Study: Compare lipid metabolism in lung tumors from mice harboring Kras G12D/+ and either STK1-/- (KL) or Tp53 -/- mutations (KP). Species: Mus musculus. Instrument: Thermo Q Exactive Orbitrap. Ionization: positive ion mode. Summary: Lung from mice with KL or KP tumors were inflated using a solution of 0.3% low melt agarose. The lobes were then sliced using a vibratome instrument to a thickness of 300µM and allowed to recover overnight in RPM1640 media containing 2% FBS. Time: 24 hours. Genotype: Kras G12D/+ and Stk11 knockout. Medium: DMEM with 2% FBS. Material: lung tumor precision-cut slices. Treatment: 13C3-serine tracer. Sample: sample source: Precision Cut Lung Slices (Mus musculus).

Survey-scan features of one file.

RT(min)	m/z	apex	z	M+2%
10.75	1556.025	6.1e5	1	62
10.75	776.543	5.7e5	-	-
10.75	997.795	5.3e5	1	-
10.76	845.741	4.0e6	-	-
10.76	779.522	2.8e6	1	12
10.76	879.568	2.4e6	-	-
10.76	1742.057	2.1e6	1	60
10.76	634.480	1.6e6	1	-
10.76	770.532	1.6e6	1	-
10.76	696.664	1.4e6	-	-
10.76	1580.026	9.7e5	1	-
10.76	587.503	9.3e5	-	-
10.76	688.490	8.9e5	1	-
10.76	1759.084	7.5e5	1	57
10.76	764.522	6.5e5	1	-
10.76	758.568	5.8e5	1	-
10.76	773.615	5.6e5	-	-
10.76	770.613	5.6e5	1	-
10.76	776.569	5.4e5	-	-
10.76	852.765	5.1e5	-	-
10.76	866.589	4.9e5	1	-
10.77	848.751	4.0e6	1	-
10.77	755.521	2.1e6	1	12
10.77	737.510	2.1e6	-	-
10.77	884.805	2.0e6	-	-
10.77	773.532	1.7e6	1	-
10.77	790.559	1.4e6	1	-
10.77	853.538	1.3e6	1	25
10.77	798.536	7.4e5	-	-
10.77	732.553	7.1e5	1	-
10.77	843.536	6.5e5	1	-
10.77	853.768	5.8e5	-	-
10.77	909.805	5.5e5	-	-
10.77	718.501	5.2e5	1	-
10.77	855.775	5.0e5	1	83
10.78	1718.058	2.8e6	1	58
10.78	712.644	2.3e6	1	-
10.78	923.779	2.0e6	1	21
10.78	920.769	1.7e6	1	27
10.78	929.835	1.7e6	-	-
10.78	728.512	1.2e6	-	-
10.78	947.586	1.1e6	1	32
10.78	818.532	9.5e5	1	-
10.78	815.563	7.0e5	-	-
10.78	871.548	6.8e5	1	-
10.78	1735.083	6.0e5	1	64
10.78	583.507	5.9e5	1	-
10.78	923.585	5.0e5	-	-
10.79	895.757	4.7e6	-	-
10.79	647.422	4.6e6	1	-
10.79	774.563	4.4e6	1	-
10.79	881.514	3.4e6	1	-
10.79	952.832	1.9e6	-	-
10.79	857.514	1.9e6	1	-
10.79	1694.058	1.8e6	1	54
10.79	888.575	1.6e6	1	21
10.79	1184.769	1.2e6	1	36
10.79	974.798	1.2e6	-	-
10.79	902.816	1.2e6	-	-
10.79	905.826	1.2e6	1	25
10.79	767.594	9.5e5	1	-
10.79	579.508	9.4e5	1	-
10.79	855.568	8.1e5	-	-
10.79	802.596	6.2e5	1	-
10.79	706.538	6.2e5	-	-
10.79	1711.084	5.4e5	1	-
10.79	841.577	4.7e5	-	-
10.80	512.467	2.7e6	1	-
10.80	665.432	1.5e6	1	-
10.80	804.538	1.4e6	-	-
10.80	682.459	8.0e5	1	-
10.80	1243.752	7.4e5	1	-
10.80	850.595	6.1e5	-	-
10.81	794.532	9.6e5	-	-
10.81	829.538	6.9e5	1	-
10.81	854.771	4.8e5	-	-
10.81	1678.039	5.2e5	1	-
10.82	817.498	3.2e6	1	-
10.82	537.487	2.6e6	1	-
10.82	1654.040	1.0e6	1	-
10.82	953.835	9.8e5	-	-
10.82	828.538	7.1e5	-	-
10.82	833.473	5.1e5	-	-
10.82	808.585	4.7e5	-	-
10.83	926.574	3.8e6	1	-
10.83	909.548	1.7e6	1	24
10.83	800.580	1.6e6	-	-
10.83	1630.042	1.6e6	1	-
10.83	1590.024	1.6e6	1	54
10.83	1564.007	1.2e6	1	-
10.83	1582.042	9.9e5	1	98
10.83	510.487	7.3e5	-	-
10.84	1566.024	2.5e6	1	41
10.84	1606.042	1.7e6	1	-
10.84	801.551	1.1e6	1	24
10.84	687.543	8.5e5	-	-
10.84	1449.015	7.2e5	1	-
10.84	830.566	7.0e5	-	-
10.84	845.590	6.6e5	1	-
10.84	1623.069	6.1e5	1	72
10.85	711.494	5.8e5	-	-
10.85	730.509	5.8e5	-	-
10.86	1559.052	2.0e6	1	42
10.86	792.516	1.4e6	1	-
10.86	1473.016	6.7e5	1	-
10.86	1680.055	5.9e5	1	68
10.86	753.506	5.3e5	-	-
10.86	874.767	4.7e5	-	-
10.87	1511.053	3.7e6	1	49
10.87	798.563	3.4e6	1	-
10.87	1632.056	3.2e6	1	-
10.87	809.543	3.0e6	1	18
10.87	1535.052	2.4e6	1	48
10.87	1516.007	2.3e6	1	-
10.87	1656.056	1.3e6	1	64
10.87	1649.084	8.6e5	1	-
10.87	965.694	6.7e5	1	-
10.87	734.496	5.2e5	-	-
10.88	1608.053	1.8e6	1	31
10.88	1540.006	1.5e6	1	-
10.88	729.505	1.4e6	-	-
10.88	868.569	1.2e6	-	-
10.88	538.482	1.1e6	1	-
10.88	774.525	9.6e5	-	-
10.88	1527.048	8.9e5	1	44
10.88	892.569	6.0e5	1	-
10.88	793.498	2.6e6	1	-
10.88	806.565	1.3e6	1	-
10.88	1354.974	5.7e5	1	66
10.88	1199.794	5.1e5	-	-
10.88	844.569	5.0e5	-	-
10.89	782.544	3.8e6	-	-
10.89	826.595	1.1e6	1	-
10.89	744.517	1.1e6	-	-
10.89	844.614	7.2e5	1	-
10.89	971.574	6.5e5	1	-
10.89	961.601	5.9e5	-	-
10.89	1515.026	4.8e5	-	-
10.90	785.543	3.4e6	1	19
10.90	761.543	1.9e6	1	12
10.90	862.624	1.7e6	1	-
10.90	1244.784	1.6e6	1	35
10.90	806.531	1.2e6	1	-
10.90	848.579	8.9e5	-	-
10.90	778.558	8.6e5	-	-
10.90	862.821	6.2e5	-	-
10.90	524.350	5.5e5	2	-
10.90	869.572	4.8e5	-	-
10.91	768.517	1.8e6	1	-
10.91	910.579	1.1e6	1	-
10.91	1209.746	9.3e5	-	-
10.91	785.473	7.7e5	1	-
10.91	976.710	5.1e5	1	-
10.92	811.521	2.3e6	-	-
10.92	800.522	1.7e6	1	-
10.92	947.574	9.9e5	1	-
10.92	533.355	5.3e5	-	-
10.93	796.548	5.3e6	1	-
10.93	552.498	1.4e6	1	-
10.93	566.418	1.3e6	1	-
10.93	842.590	7.3e5	-	-
10.93	697.668	6.7e5	-	-
10.94	1249.738	2.4e6	1	25
10.94	690.506	1.9e6	1	-
10.94	930.847	1.7e6	-	-
10.94	885.809	1.3e6	-	-
10.94	809.515	1.3e6	-	-
10.94	907.530	1.3e6	1	-
10.94	870.754	1.0e6	1	-
10.94	761.515	9.4e5	-	-
10.94	782.531	9.0e5	-	-
10.94	1210.750	7.5e5	-	-
10.94	745.520	5.0e5	-	-
10.94	849.583	4.7e5	-	-
10.95	634.480	5.3e6	1	8
10.95	612.592	5.0e6	1	11
10.95	838.558	4.3e6	1	-
10.95	649.518	4.3e6	1	-
10.95	821.532	1.6e6	1	-
10.95	1024.678	1.3e6	1	24
10.95	812.526	7.5e5	-	-
10.95	758.532	7.2e5	1	-
10.95	512.503	6.6e5	-	-
10.95	934.821	5.9e5	-	-
10.95	522.488	5.1e5	1	-
10.95	559.493	4.9e5	-	-
10.95	563.503	5.0e6	1	9
10.95	735.516	1.0e6	1	-
10.96	808.512	1.9e6	-	-
10.96	714.505	1.6e6	1	-
10.96	752.542	1.4e6	-	-
10.96	835.558	5.5e5	1	-
10.96	1193.785	5.3e5	1	62
10.97	879.578	4.1e6	1	17
10.97	862.552	3.4e6	1	10
10.97	784.511	2.7e6	1	21
10.97	679.706	2.6e6	1	-
10.97	757.574	2.3e6	1	10
10.97	824.579	1.7e6	1	-
10.97	1545.045	9.4e5	1	70
10.98	763.521	1.8e6	-	-
10.98	705.553	1.3e6	1	-
10.98	749.532	1.3e6	1	-
10.98	1570.056	1.1e6	1	61
10.98	955.590	1.1e6	1	27
10.98	731.521	1.0e6	-	-
10.98	801.582	6.9e5	-	-
10.98	1658.072	6.4e5	1	-
10.99	748.547	2.7e6	-	-
10.99	819.514	2.1e6	1	-
10.99	828.559	2.0e6	1	-
10.99	713.510	1.6e6	-	-
10.99	760.511	1.5e6	-	-
10.99	1594.054	6.2e5	1	-
10.99	1569.041	5.6e5	-	-
11.00	1475.031	2.8e6	1	42
11.00	811.532	1.6e6	-	-
11.00	637.518	1.1e6	1	-
11.00	811.558	1.0e6	1	-
11.00	1170.788	4.7e5	1	-
11.01	1451.031	3.3e6	1	40
11.01	931.591	1.6e6	1	-
11.01	911.563	1.2e6	1	-
11.01	914.574	1.1e6	1	-
11.01	794.531	7.7e5	1	-
11.01	897.548	5.1e5	1	-
11.02	1425.015	1.2e6	1	57
11.02	892.539	8.0e5	-	-
11.02	837.641	7.6e5	1	-
11.02	886.579	4.8e6	1	-
11.02	928.590	2.1e6	1	-
11.02	787.558	4.8e5	-	-
11.03	613.518	3.4e6	1	14
11.03	719.569	8.5e5	-	-
11.03	716.462	5.4e5	1	-
11.03	912.594	5.2e5	-	-
11.03	802.519	5.1e5	-	-
11.03	849.547	5.0e5	1	-
11.04	873.547	1.6e6	1	25
11.04	891.535	1.4e6	-	-
11.04	1458.037	6.8e5	1	-
11.05	820.548	2.7e6	1	-
11.05	890.574	2.2e6	1	16
11.05	862.579	2.1e6	1	-
11.05	696.474	1.9e6	1	-
11.05	866.573	7.1e5	-	-
11.05	561.523	6.9e5	1	-
11.06	867.535	1.2e6	1	-
11.07	1081.698	1.9e6	1	-
11.07	1568.064	1.1e6	1	-
11.07	834.527	1.1e6	-	-
11.07	949.699	9.8e5	1	-
11.07	969.607	7.0e5	-	-
11.07	1592.062	6.9e5	1	-
11.08	1401.016	5.0e6	1	35
11.08	749.551	1.2e6	-	-
11.08	1183.800	7.9e5	1	-
11.08	1463.053	7.5e5	1	-
11.08	1496.041	6.6e5	1	-
11.08	738.563	6.2e5	-	-
11.08	618.226	6.2e5	-	-
11.08	784.548	4.9e5	-	-
11.08	745.498	4.9e6	1	-
11.08	1446.026	4.0e6	1	48
11.08	649.401	1.8e6	1	-
11.08	1468.008	7.2e5	1	82
11.08	658.524	6.2e5	-	-
11.08	1223.795	5.4e5	1	-
11.09	772.547	3.6e6	1	-
11.09	840.574	3.3e6	1	-
11.09	854.553	3.2e6	1	-
11.09	776.522	2.5e6	-	-
11.09	1065.704	2.2e6	1	19
11.09	636.459	1.1e6	-	-
11.09	945.607	9.9e5	-	-
11.09	1199.795	8.7e5	1	-
11.09	826.558	8.5e5	1	-
11.09	984.715	5.8e5	1	-
11.10	805.537	4.3e6	-	-
11.10	793.548	4.2e6	1	17
11.10	823.547	3.1e6	1	11
11.10	787.522	2.8e6	1	-
11.10	536.277	1.6e6	1	-
11.10	572.430	1.6e6	1	-
11.10	776.579	1.6e6	1	-
11.10	1560.058	1.6e6	1	47
11.10	1424.070	9.8e5	1	-
11.10	554.287	9.5e5	-	-
11.10	825.647	5.6e5	-	-
11.10	792.572	5.3e5	-	-
11.10	957.606	5.3e5	-	-
11.11	802.537	2.3e6	1	-
11.11	709.608	1.3e6	-	-
11.11	895.568	7.0e5	-	-
11.11	732.597	6.5e5	-	-
11.12	723.539	2.6e6	1	-
11.12	750.563	1.0e6	1	-
11.12	607.508	8.0e5	-	-
11.12	956.582	5.4e5	-	-
11.12	1032.726	4.9e5	-	-
11.13	1033.733	3.3e6	1	21
11.13	778.558	1.7e6	1	-
11.13	810.527	1.4e6	-	-
11.13	777.524	1.2e6	-	-
11.13	802.558	1.1e6	1	-
11.13	761.532	1.1e6	1	-
11.13	856.561	6.7e5	-	-
11.13	635.538	6.1e5	-	-
11.13	808.583	5.6e5	-	-
11.13	960.715	5.5e5	1	-
11.13	876.575	5.5e5	1	-
11.13	670.561	5.0e5	-	-
11.13	584.511	4.9e5	-	-
11.13	916.590	4.7e5	-	-
11.14	589.518	4.0e6	1	10
11.14	512.276	1.9e6	1	-
11.14	853.577	6.3e5	-	-
11.14	657.234	5.8e5	-	-
11.15	1024.677	4.9e6	1	29
11.15	769.548	4.9e6	1	13
11.15	1229.771	2.3e6	1	36
11.15	1427.031	1.8e6	1	39
11.15	659.511	1.4e6	1	-
11.15	757.536	1.4e6	-	-
11.15	739.526	1.4e6	-	-
11.15	530.287	1.3e6	1	-
11.15	888.591	1.3e6	1	-
11.15	753.543	1.2e6	-	-
11.15	790.537	1.1e6	1	-
11.15	931.579	1.1e6	-	-
11.15	1382.020	6.1e5	1	-
11.15	1405.073	6.0e5	1	-
11.15	1006.666	5.6e5	1	-
11.15	774.503	5.0e5	-	-
11.15	1472.039	1.3e6	1	-
11.15	583.508	1.2e6	-	-
11.15	742.477	5.9e5	-	-
11.15	792.573	5.7e5	-	-
11.15	538.519	5.5e5	-	-
11.15	954.605	4.9e5	1	-
11.16	722.511	5.0e5	-	-
11.17	679.448	3.1e6	1	13
11.17	852.574	1.3e6	-	-
11.17	1450.084	1.1e6	1	52
11.17	1586.073	9.6e5	1	46
11.17	1551.073	7.7e5	-	-
11.17	932.582	7.0e5	-	-
11.17	838.594	5.8e5	-	-
11.18	721.584	2.3e6	1	-
11.18	708.552	1.5e6	1	-
11.18	864.585	1.4e6	1	-
11.18	1620.092	7.0e5	1	76
11.18	1194.787	6.7e5	-	-
11.18	544.303	6.5e5	-	-
11.18	792.552	6.5e5	-	-
11.19	1408.036	3.1e6	1	47
11.19	1520.037	1.9e6	1	46
11.19	814.594	1.1e6	-	-
11.19	713.509	5.4e5	-	-
11.19	1470.053	5.2e5	1	-
11.20	677.558	3.4e6	1	31
11.20	1515.083	2.7e6	1	44
11.20	698.556	8.2e5	-	-
11.20	1476.032	5.5e5	-	-
11.20	787.486	5.2e5	-	-
11.21	969.595	9.8e5	1	-
11.21	784.584	7.9e5	1	-
11.21	802.594	7.5e5	1	-
11.21	1552.075	6.2e5	-	-
11.22	774.563	3.3e6	1	-
11.22	1169.784	1.0e6	-	-
11.22	1193.784	7.4e5	-	-
11.22	786.527	7.4e5	-	-
11.22	999.617	5.9e5	-	-
11.22	815.598	4.8e5	-	-
11.22	1678.118	4.7e5	-	-
11.22	662.475	1.9e6	1	-
11.22	1660.088	1.9e6	1	-
11.22	897.621	1.3e6	1	-
11.22	1612.087	8.2e5	1	60
11.22	914.572	7.5e5	-	-
11.22	746.532	6.1e5	-	-
11.22	847.568	5.3e5	-	-
11.23	536.503	9.0e5	1	-
11.23	763.558	8.3e5	1	-
11.23	955.841	7.2e5	1	-
11.23	789.536	4.9e5	-	-
11.24	1477.047	3.2e6	1	41
11.24	1636.088	3.1e6	1	50
11.24	731.529	2.7e6	-	-
11.24	945.594	1.2e6	1	-
11.24	795.563	1.1e6	1	-
11.24	933.545	1.1e6	1	-
11.24	1653.116	1.1e6	1	-
11.24	1592.082	8.6e5	-	-
11.24	710.510	5.3e5	-	-
11.24	764.579	5.0e5	-	-
11.25	1170.787	8.8e5	1	-
11.25	975.617	7.3e5	1	-
11.25	736.584	7.0e5	1	-
